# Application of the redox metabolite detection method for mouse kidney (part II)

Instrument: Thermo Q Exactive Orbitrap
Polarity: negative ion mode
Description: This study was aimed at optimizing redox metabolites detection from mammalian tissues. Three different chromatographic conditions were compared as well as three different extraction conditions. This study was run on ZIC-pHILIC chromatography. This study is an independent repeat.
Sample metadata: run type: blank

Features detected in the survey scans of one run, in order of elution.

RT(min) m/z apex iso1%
0.59 358.130 2.4e5 -
0.59 183.081 2.4e5 -
0.59 126.092 2.2e5 -
0.59 263.140 2.1e5 -
0.59 335.150 1.9e5 -
0.59 112.040 1.9e5 -
0.59 419.191 1.4e5 -
0.59 308.114 1.4e5 -
0.59 249.170 1.4e5 -
0.59 288.124 1.4e5 -
0.59 237.144 1.4e5 -
0.59 395.198 1.3e5 -
0.59 275.140 1.3e5 -
0.59 327.120 1.3e5 -
0.59 229.108 1.3e5 -
0.59 251.140 1.3e5 -
0.59 313.078 1.3e5 -
0.59 329.124 1.2e5 -
0.59 241.119 1.2e5 -
0.59 105.019 1.2e5 -
0.59 334.166 1.2e5 -
0.59 242.118 1.2e5 -
0.59 244.985 1.1e5 -
0.59 563.287 9.9e4 -
0.59 239.156 9.5e4 -
0.59 333.145 9.2e4 -
0.59 269.139 8.9e4 -
0.59 325.193 8.8e4 -
0.59 270.252 8.8e4 -
0.59 249.113 7.9e4 -
0.62 79.957 3.6e5 -
0.62 194.119 3.5e5 -
0.62 105.936 3.1e5 -
0.62 273.101 3.1e5 -
0.62 278.140 3.0e5 -
0.62 402.177 2.7e5 -
0.62 96.970 2.7e5 -
0.62 196.061 2.7e5 -
0.62 125.900 2.1e5 -
0.62 155.035 2.0e5 -
0.62 241.108 2.0e5 -
0.62 189.040 1.8e5 -
0.62 346.166 1.5e5 -
0.62 225.077 1.5e5 -
0.62 498.261 1.3e5 -
0.62 255.123 1.3e5 -
0.62 340.140 1.3e5 -
0.62 297.145 1.2e5 -
0.62 265.071 1.1e5 -
0.62 500.277 1.1e5 -
0.62 247.097 1.1e5 -
0.62 471.235 1.1e5 -
0.62 349.186 1.1e5 -
0.62 237.222 9.9e4 -
0.62 345.182 9.7e4 -
0.62 285.153 9.5e4 -
0.62 339.135 9.2e4 -
0.62 338.160 8.8e4 -
0.62 385.198 8.5e4 -
0.62 221.155 8.5e4 -
0.64 292.119 1.8e5 -
0.64 277.108 3.9e5 -
0.64 166.047 3.9e5 -
0.64 187.097 2.9e5 -
0.64 146.046 2.9e5 -
0.64 215.056 2.7e5 -
0.64 168.067 2.2e5 -
0.64 282.098 1.6e5 -
0.64 274.145 1.6e5 -
0.64 156.094 1.6e5 -
0.64 391.207 1.5e5 -
0.64 259.145 1.5e5 -
0.64 385.151 1.4e5 -
0.64 322.177 1.4e5 -
0.64 329.288 1.4e5 -
0.64 467.240 1.3e5 -
0.64 249.124 1.2e5 -
0.64 307.146 1.2e5 -
0.64 430.203 1.1e5 -
0.64 332.178 1.1e5 -
0.64 329.139 1.1e5 -
0.64 354.156 9.0e4 -
0.64 227.129 8.3e4 -
0.64 330.190 8.1e4 -
0.64 355.167 8.1e4 -
0.64 396.167 7.9e4 -
0.66 348.182 4.1e5 -
0.66 167.053 2.6e5 -
0.66 358.166 2.5e5 -
0.66 181.062 2.1e5 -
0.66 116.934 1.7e5 -
0.66 227.112 1.5e5 -
0.66 316.155 1.4e5 -
0.66 545.297 1.3e5 -
0.66 250.153 1.2e5 -
0.66 240.870 1.2e5 -
0.66 433.222 1.1e5 -
0.66 312.164 1.1e5 -
0.66 291.087 1.0e5 -
0.66 472.254 8.2e4 -
0.66 245.122 8.2e4 -
0.66 406.188 7.9e4 -
0.66 391.140 7.7e4 -
0.66 427.228 7.3e4 -
0.69 390.156 3.6e5 -
0.69 209.082 2.5e5 -
0.69 251.165 2.3e5 -
0.69 80.965 1.9e5 -
0.69 142.051 1.7e5 -
0.69 299.113 1.5e5 -
0.69 221.082 1.5e5 -
0.69 363.145 1.3e5 -
0.69 338.151 1.2e5 -
0.69 311.295 1.2e5 -
0.69 296.150 1.0e5 -
0.69 252.616 9.1e4 -
0.69 337.205 7.7e4 -
0.69 538.277 6.9e4 -
0.69 381.374 6.6e4 -
0.71 88.040 1.5e5 -
0.71 437.182 1.5e5 -
0.71 403.160 1.4e5 -
0.71 291.135 1.4e5 -
0.71 331.130 1.4e5 -
0.71 249.124 1.3e5 -
0.71 288.172 1.3e5 -
0.71 307.130 1.2e5 -
0.71 280.236 1.1e5 -
0.71 362.176 9.6e4 -
0.71 504.189 9.4e4 -
0.71 407.185 8.8e4 -
0.71 249.170 7.3e4 -
0.74 166.048 2.8e5 -
0.74 169.123 2.7e5 -
0.74 96.960 2.5e5 -
0.74 116.928 2.0e5 -
0.74 422.218 2.0e5 -
0.74 309.173 1.7e5 -
0.74 241.072 1.5e5 -
0.74 146.025 1.5e5 -
0.74 237.147 1.3e5 -
0.74 132.868 1.2e5 -
0.74 398.182 1.2e5 -
0.74 331.140 1.2e5 -
0.74 127.897 1.1e5 -
0.74 419.191 1.0e5 -
0.74 315.164 9.5e4 -
0.74 271.082 9.1e4 -
0.74 384.186 8.6e4 -
0.74 299.151 8.2e4 -
0.76 231.087 2.2e5 -
0.76 408.170 2.1e5 -
0.76 319.140 2.1e5 -
0.76 187.097 1.7e5 -
0.76 258.098 1.4e5 -
0.76 290.103 1.3e5 -
0.76 250.123 1.3e5 -
0.76 259.082 1.2e5 -
0.76 444.199 1.2e5 -
0.76 244.985 1.2e5 -
0.76 461.240 1.1e5 -
0.76 313.165 1.1e5 -
0.76 359.171 1.1e5 -
0.76 237.098 1.1e5 -
0.76 266.103 1.1e5 -
0.76 339.135 1.1e5 -
0.76 395.183 9.8e4 -
0.76 383.171 9.5e4 -
0.76 416.207 9.5e4 -
0.76 330.135 9.3e4 -
0.76 446.204 9.3e4 -
0.76 344.135 9.2e4 -
0.76 421.186 8.8e4 -
0.76 222.132 8.3e4 -
0.76 411.178 7.9e4 -
0.76 273.076 7.3e4 -
0.76 436.165 7.3e4 -
0.79 84.009 3.4e5 -
0.79 296.114 2.0e5 -
0.79 454.175 1.3e5 -
0.79 243.106 1.2e5 -
0.79 274.108 1.1e5 -
0.79 308.114 1.1e5 -
0.79 332.150 1.0e5 -
0.79 237.221 9.9e4 -
0.79 315.144 9.3e4 -
0.79 240.870 8.9e4 -
0.79 472.219 8.6e4 -
0.79 406.187 7.0e4 -
0.81 173.045 3.9e5 -
0.81 243.087 3.4e5 -
0.81 323.161 3.1e5 -
0.81 449.216 2.8e5 -
0.81 118.041 2.6e5 -
0.81 337.166 2.3e5 -
0.81 158.082 2.3e5 -
0.81 223.028 2.2e5 -
0.81 103.004 1.9e5 -
0.81 131.035 1.8e5 -
0.81 340.176 1.7e5 -
0.81 247.097 1.5e5 -
0.81 228.087 1.5e5 -
0.81 340.140 1.4e5 -
0.81 105.019 1.3e5 -
0.81 286.629 1.3e5 -
0.81 485.229 1.2e5 -
0.81 226.128 1.1e5 -
0.81 265.155 9.6e4 -
0.81 546.255 9.6e4 -
0.81 313.078 9.4e4 -
0.81 563.287 9.4e4 -
0.81 221.155 9.1e4 -
0.81 275.113 7.7e4 -
0.81 309.280 7.6e4 -
0.83 382.207 4.2e5 -
0.83 135.030 3.7e5 -
0.83 79.957 3.6e5 -
0.83 240.137 3.4e5 -
0.83 166.047 3.2e5 -
0.83 170.028 2.6e5 -
0.83 199.061 2.6e5 -
0.83 237.105 2.0e5 -
0.83 125.061 2.0e5 -
0.83 331.130 1.7e5 -
0.83 328.175 1.7e5 -
0.83 384.166 1.6e5 -
0.83 281.150 1.6e5 -
0.83 194.054 1.6e5 -
0.83 498.261 1.5e5 -
0.83 214.072 1.5e5 -
0.83 193.134 1.5e5 -
0.83 390.192 1.5e5 -
0.83 328.140 1.4e5 -
0.83 476.240 1.4e5 -
0.83 88.004 1.4e5 -
0.83 191.129 1.3e5 -
0.83 292.166 1.3e5 -
0.83 308.150 1.3e5 -
0.83 320.177 1.3e5 -
0.83 267.143 1.2e5 -
0.83 249.610 1.2e5 -
0.83 255.123 1.0e5 -
0.83 327.180 1.0e5 -
0.83 311.133 1.0e5 -
0.83 242.603 9.1e4 -
0.83 275.099 8.7e4 -
0.83 336.145 8.7e4 -
0.83 275.140 8.7e4 -
0.83 437.196 8.6e4 -
0.83 300.075 8.2e4 -
0.85 272.092 8.8e4 -
0.86 167.054 4.5e5 -
0.86 93.035 4.3e5 -
0.86 174.077 2.0e5 -
0.86 153.103 1.9e5 -
0.86 357.146 1.8e5 -
0.86 289.129 1.8e5 -
0.86 177.066 1.7e5 -
0.86 255.087 1.7e5 -
0.86 229.108 1.6e5 -
0.86 316.155 1.5e5 -
0.86 250.123 1.4e5 -
0.86 259.145 1.4e5 -
0.86 139.040 1.3e5 -
0.86 248.054 1.3e5 -
0.86 385.151 1.3e5 -
0.86 340.203 1.3e5 -
0.86 360.146 1.1e5 -
0.86 228.096 1.1e5 -
0.86 264.153 1.0e5 -
0.86 372.166 1.0e5 -
0.86 353.172 9.9e4 -
0.86 237.025 9.8e4 -
0.86 369.203 9.5e4 -
0.86 265.119 8.6e4 -
0.86 391.160 8.3e4 -
0.86 427.228 8.0e4 -
0.86 338.160 7.7e4 -
0.86 250.108 7.3e4 -
0.88 269.103 3.8e5 -
0.88 339.172 4.1e5 -
0.88 397.213 3.9e5 31
0.88 237.108 3.8e5 -
0.88 291.124 2.6e5 -
0.88 119.050 2.2e5 -
0.88 351.160 2.0e5 -
0.88 75.045 1.8e5 -
0.88 237.144 1.8e5 -
0.88 279.135 1.3e5 -
0.88 295.145 1.3e5 -
0.88 485.229 1.2e5 -
0.88 257.103 1.2e5 -
0.88 308.113 1.1e5 -
0.88 471.235 1.0e5 -
0.88 247.137 1.0e5 -
0.88 624.316 9.9e4 -
0.88 481.235 9.5e4 -
0.88 244.985 9.4e4 -
0.88 356.161 8.4e4 -
0.88 399.204 8.3e4 -
0.88 256.086 8.1e4 -
0.88 488.228 7.9e4 -
0.91 166.061 3.8e5 -
0.91 155.071 3.4e5 -
0.91 239.092 3.0e5 -
0.91 239.152 2.9e5 -
0.91 125.900 2.7e5 -
0.91 154.094 2.6e5 -
0.91 283.118 2.5e5 -
0.91 194.082 1.8e5 -
0.91 189.040 1.7e5 -
0.91 193.106 1.7e5 -
0.91 96.960 1.6e5 -
0.91 224.083 1.6e5 -
0.91 155.094 1.5e5 -
0.91 88.040 1.2e5 -
0.91 284.114 1.1e5 -
0.91 236.174 1.1e5 -
0.91 420.169 9.7e4 -
0.91 270.252 9.1e4 -
0.91 344.135 8.5e4 -
0.91 362.176 8.4e4 -
0.91 305.151 6.9e4 -
0.93 253.119 2.9e5 -
0.93 240.114 2.5e5 -
0.93 229.072 2.2e5 -
0.93 72.993 1.5e5 -
0.93 252.124 1.5e5 -
0.93 158.054 1.4e5 -
0.93 280.236 1.2e5 -
0.93 294.180 1.1e5 -
0.93 257.239 9.0e4 -
0.93 237.222 8.9e4 -
0.93 280.119 8.8e4 -
0.93 349.186 8.8e4 -
0.93 431.030 8.6e4 -
0.93 436.164 8.4e4 -
0.93 273.113 8.0e4 -
0.93 222.133 7.8e4 -
0.95 301.148 1.2e5 -
0.96 318.156 3.2e5 -
0.96 141.056 2.9e5 -
0.96 250.153 1.9e5 -
0.96 393.178 1.6e5 -
0.96 146.025 1.6e5 -
0.96 273.134 1.4e5 -
0.96 237.105 1.3e5 -
0.96 262.136 1.2e5 -
0.96 332.178 1.2e5 -
0.96 322.177 1.2e5 -
0.96 277.155 1.2e5 -
0.96 323.151 9.9e4 -
0.96 222.077 9.7e4 -
0.96 453.225 9.0e4 -
0.96 330.190 9.0e4 -
0.96 400.177 8.3e4 -
0.96 278.111 8.3e4 -
0.96 251.140 7.6e4 -
0.96 373.166 7.4e4 -
0.98 317.144 2.5e5 -
0.98 216.088 2.1e5 -
0.98 149.061 1.7e5 -
0.98 156.092 1.7e5 -
0.98 178.054 1.7e5 -
0.98 163.062 1.6e5 -
0.98 176.080 1.5e5 -
0.98 280.621 1.4e5 -
0.98 313.129 1.3e5 -
0.98 313.156 1.2e5 -
0.98 402.192 1.2e5 -
0.98 237.148 1.2e5 -
0.98 209.129 1.2e5 -
0.98 297.145 1.1e5 -
0.98 307.157 1.1e5 -
0.98 324.172 1.1e5 -
0.98 417.179 1.1e5 -
0.98 260.136 9.9e4 -
0.98 299.152 9.2e4 -
0.98 285.154 8.7e4 -
0.98 240.132 8.7e4 -
0.98 464.195 7.7e4 -
0.98 285.098 7.4e4 -
0.98 407.172 7.3e4 -
1.00 286.129 2.4e5 -
1.00 131.035 2.2e5 -
1.00 266.139 2.2e5 -
1.00 122.033 2.0e5 -
1.00 182.082 1.8e5 -
1.00 239.104 1.7e5 -
1.00 270.135 1.6e5 -
1.00 312.164 1.6e5 -
1.00 257.129 1.6e5 -
1.00 289.129 1.5e5 -
1.00 137.036 1.4e5 -
1.00 308.114 1.4e5 -
1.00 249.124 1.3e5 -
1.00 416.208 1.3e5 -
1.00 241.119 1.1e5 -
1.00 247.097 1.1e5 -
1.00 92.022 1.1e5 -
